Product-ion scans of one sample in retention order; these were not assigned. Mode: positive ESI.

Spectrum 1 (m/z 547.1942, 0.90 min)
strong (>30%): 337.108 338.112 233.076
medium (5-30%): 339.085 350.095 237.060 235.081 233.047 234.075 357.125 336.943 365.116 513.080 357.017 365.144
weak (<5%): 265.026 132.896 218.090 435.206 480.232 133.941 275.909

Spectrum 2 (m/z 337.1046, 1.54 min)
strong (>30%): 335.069 335.214 193.996 137.938 215.992 324.174 331.256 318.824

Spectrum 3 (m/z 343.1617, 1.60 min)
strong (>30%): 163.073 105.036
medium (5-30%): 105.009 163.044 168.857 164.079 155.880
weak (<5%): 225.936

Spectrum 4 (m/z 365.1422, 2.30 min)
strong (>30%): 365.145
medium (5-30%): 363.173 171.079 171.102 350.212 320.133 305.148 363.199 339.192 261.022 363.123 348.173 233.003 206.043 255.010 287.884 109.040 124.057 334.325

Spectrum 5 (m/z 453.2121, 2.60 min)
strong (>30%): 451.215 453.208
medium (5-30%): 393.215 393.184 152.017 283.020 347.145 394.233 422.210
weak (<5%): 165.028 196.118 434.088 128.073 240.074 451.027

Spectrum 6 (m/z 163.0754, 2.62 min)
strong (>30%): 105.036 128.054
medium (5-30%): 106.035 105.016 105.001 140.933

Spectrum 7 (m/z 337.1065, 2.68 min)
strong (>30%): 337.102 162.053
medium (5-30%): 286.050 285.152 137.093 221.087 220.101 174.074 205.065 296.971 323.051
weak (<5%): 125.851

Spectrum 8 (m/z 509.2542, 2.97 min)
strong (>30%): 267.155 509.258 181.045
medium (5-30%): 343.095 268.164 343.069
weak (<5%): 219.096

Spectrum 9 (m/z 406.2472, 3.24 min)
strong (>30%): 133.087 89.062 177.114
medium (5-30%): 239.138 283.157 309.196 161.097 265.170 237.069 134.087 131.070 178.120 362.718 240.144 221.137 404.219 107.082 164.108 130.087 175.096 221.108 243.149

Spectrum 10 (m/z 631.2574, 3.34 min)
strong (>30%): 181.051 343.103
medium (5-30%): 235.129 253.146 107.049 289.163 271.160 181.019 131.033 199.064 177.132 628.333 91.057 319.157 101.064 199.019 141.057 235.058 95.044 217.119 290.156 359.150

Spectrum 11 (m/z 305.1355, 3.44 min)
strong (>30%): 305.132
medium (5-30%): 105.030 182.102 289.125 303.194 179.145 124.127 155.001 186.118 249.194 194.123 264.186 274.142 271.046 215.009 176.971 204.890 224.951 239.970 273.756 281.988 301.243

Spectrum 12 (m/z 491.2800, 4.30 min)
strong (>30%): 211.131 245.143
medium (5-30%): 337.106 489.223 327.189 186.096 333.143 212.134 335.188 415.212 471.208 338.016 489.148 233.114 234.045 356.231 223.132 243.154 304.127 453.332 277.094 177.091

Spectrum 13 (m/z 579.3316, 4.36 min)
strong (>30%): 579.336
medium (5-30%): 337.113 211.127 261.111 366.136 338.106 365.126 99.035 337.071 577.309 267.151 389.093 365.101 366.162 105.065 577.223 221.042 115.042 339.110 281.166 394.184 209.994

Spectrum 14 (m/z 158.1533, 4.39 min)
strong (>30%): 158.150
medium (5-30%): 95.948 143.002 131.085

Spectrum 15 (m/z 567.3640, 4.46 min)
strong (>30%): 211.129 293.205 311.222 157.125 565.339
medium (5-30%): 329.218 229.136 212.137 337.094 249.141 98.983 158.132 239.143 189.082 173.118 211.061 90.057 293.141 305.136 145.066 151.113 351.164

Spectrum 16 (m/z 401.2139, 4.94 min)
strong (>30%): 401.211
medium (5-30%): 163.047 163.073 109.106 215.010 299.042 121.037 275.056 341.221 365.155 171.128 231.077 372.240 399.083 140.146 165.000 377.078 173.142 381.216 298.186 281.098 285.043

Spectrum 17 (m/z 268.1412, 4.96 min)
strong (>30%): 171.137 251.080 233.073
medium (5-30%): 189.037 172.145 183.069 207.126 183.043 177.123 153.074 207.043 152.066 207.021 246.055 98.989 149.022 251.175 225.062 221.187 255.030 259.085
weak (<5%): 99.090

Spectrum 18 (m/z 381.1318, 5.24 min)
strong (>30%): 381.126
medium (5-30%): 99.048 283.068 98.983 277.229 171.143 171.117 185.151 228.055 209.087 243.179 175.121 183.028 379.235 303.185 170.127 221.138 379.201 239.174 295.215 215.057 341.335

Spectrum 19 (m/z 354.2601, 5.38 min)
strong (>30%): 113.060 105.033 223.130 95.092 149.039 197.040 149.053 248.744 226.214 334.202
medium (5-30%): 99.850 115.131 184.881 200.103 335.308

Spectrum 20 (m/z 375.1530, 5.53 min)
strong (>30%): 149.061 226.206
medium (5-30%): 150.054 149.022 373.191 226.156 279.210 348.259 139.080 163.031 255.243
weak (<5%): 173.136 273.064 208.201 209.163 273.040 359.209 311.183 313.092 333.161 272.160 249.145

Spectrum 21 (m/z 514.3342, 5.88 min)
strong (>30%): 193.094 149.060 261.124 448.249 255.233 233.078 131.082 228.209 279.172 398.246 195.131 243.119 95.083 215.189 145.097 150.053 227.199 197.065 511.346 383.281 197.000 414.251

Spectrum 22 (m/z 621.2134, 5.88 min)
strong (>30%): 337.102 227.202
medium (5-30%): 307.220 191.107 473.026 558.031 338.130 117.090 163.069 391.944 295.147 329.961 353.201 362.226 429.234 209.140 379.138 338.097 539.994 163.119 569.179 177.095

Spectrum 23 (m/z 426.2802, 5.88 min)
strong (>30%): 426.277
weak (<5%): 409.290 105.040 165.127 285.132 113.096 424.298 287.115 301.088 367.186 179.149 296.249 392.316 373.275 295.193 365.245 277.192 401.107 199.174 422.218 175.153 339.167

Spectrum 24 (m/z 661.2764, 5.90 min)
strong (>30%): 347.160 337.106
medium (5-30%): 365.126 347.100 348.158 291.104 338.088 366.122 366.134 338.118 351.240
weak (<5%): 338.061 235.038 88.880 659.316 625.789 365.077 263.141 614.268 113.100 659.367 152.056

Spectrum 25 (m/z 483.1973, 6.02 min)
strong (>30%): 483.193
medium (5-30%): 199.174 173.145 381.212 175.128 289.196 465.358 271.183 97.104 325.165 105.041 201.108 139.110 231.180 157.082 287.086 457.267 351.256 158.105 302.161 425.278 227.202

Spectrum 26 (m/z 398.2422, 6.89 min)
strong (>30%): 255.232 95.081
medium (5-30%): 221.158 174.069 168.060 240.979 251.080 191.100 255.190 211.207 383.311 233.057 359.209 247.092 143.068 238.222 381.297 382.340 352.216 276.999 234.071 277.219

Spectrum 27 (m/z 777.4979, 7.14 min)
strong (>30%): 777.491
medium (5-30%): 355.219 337.102 225.068 775.467 429.303 451.259 429.272 283.259 351.270 299.157 255.229 98.974 541.367 465.309 465.342 693.973 359.171 127.033 243.090 356.205 425.289

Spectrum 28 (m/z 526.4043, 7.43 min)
strong (>30%): 204.029 257.076 165.051 315.165 524.395 366.145 524.304 267.050 349.164 174.118 367.193 481.149 247.060 430.308 338.245 219.172 507.383 509.342 227.208 523.368 149.100 177.112

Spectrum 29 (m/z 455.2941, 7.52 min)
strong (>30%): 455.297
medium (5-30%): 197.005 383.211 169.015 309.092 327.142 95.061 253.073 214.987 328.153 230.128 215.158 257.226 170.971 311.195 311.280 380.348 401.064 253.010 271.063 401.207 233.029

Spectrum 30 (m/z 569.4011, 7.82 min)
strong (>30%): 569.400
medium (5-30%): 227.202
weak (<5%): 221.144 228.174 161.103 273.016 247.238 567.367 283.261 245.104 566.402 284.272 124.030 235.064 163.075 199.024 313.086 107.082 417.305 333.197 131.052 171.125

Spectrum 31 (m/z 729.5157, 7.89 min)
strong (>30%): 729.510
medium (5-30%): 727.488 98.984 379.299 351.269 726.513 380.284 347.235 255.214 379.259 212.118 231.191 276.194 329.176 229.098 293.929 650.382 354.298 513.324 337.101 351.217 211.029

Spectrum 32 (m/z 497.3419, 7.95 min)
strong (>30%): 497.342
weak (<5%): 495.316 311.294 495.823 171.135 215.158 495.765 133.091 185.118 227.195 494.784 482.368 269.241 481.398 321.120 227.219 481.350 117.090 425.287 283.265 355.123 139.089

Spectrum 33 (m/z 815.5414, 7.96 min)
strong (>30%): 815.549 813.528
medium (5-30%): 256.933 812.510 811.576 295.076 98.987 557.269 141.085 379.306 630.251 559.300 572.324 699.966 335.150 443.250 812.574 607.202 748.498 545.331 607.289 613.312

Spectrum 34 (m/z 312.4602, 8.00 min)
strong (>30%): 149.123 97.134 310.368 114.146 105.082 149.067 211.222 243.230 157.207 128.159 263.132 97.109
medium (5-30%): 211.239 256.300 279.304 121.144 310.014 310.841 156.185 266.708 275.321

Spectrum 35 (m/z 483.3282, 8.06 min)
strong (>30%): 483.334
medium (5-30%): 224.199 229.152 173.156 481.337 110.107 167.105 310.279 277.223 283.284 209.121 227.124 466.366 241.178 465.274 175.128 295.245 465.370 233.034 431.265 311.301 243.137

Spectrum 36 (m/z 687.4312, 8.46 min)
strong (>30%): 297.024 315.028 226.218 251.020 295.009 613.356 427.156
medium (5-30%): 483.222 179.033 371.100 207.029 249.001 313.019 369.091 685.466 225.040 425.145 221.007 269.192 177.018 227.199 614.364

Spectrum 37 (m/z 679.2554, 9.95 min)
strong (>30%): 365.136 337.103
medium (5-30%): 366.136 338.110 367.161 365.058
weak (<5%): 437.742 468.261 183.117 337.036 91.050 243.992 285.955 222.932 558.740 342.228 433.787 639.085 255.123 307.947

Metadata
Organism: Homo sapiens
Instrument: maXis
Extract: 80% methanol
Method: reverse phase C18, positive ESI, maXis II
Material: skin swab
Clinical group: deceased
Treatment: decomposition of donor body outdoors
Project: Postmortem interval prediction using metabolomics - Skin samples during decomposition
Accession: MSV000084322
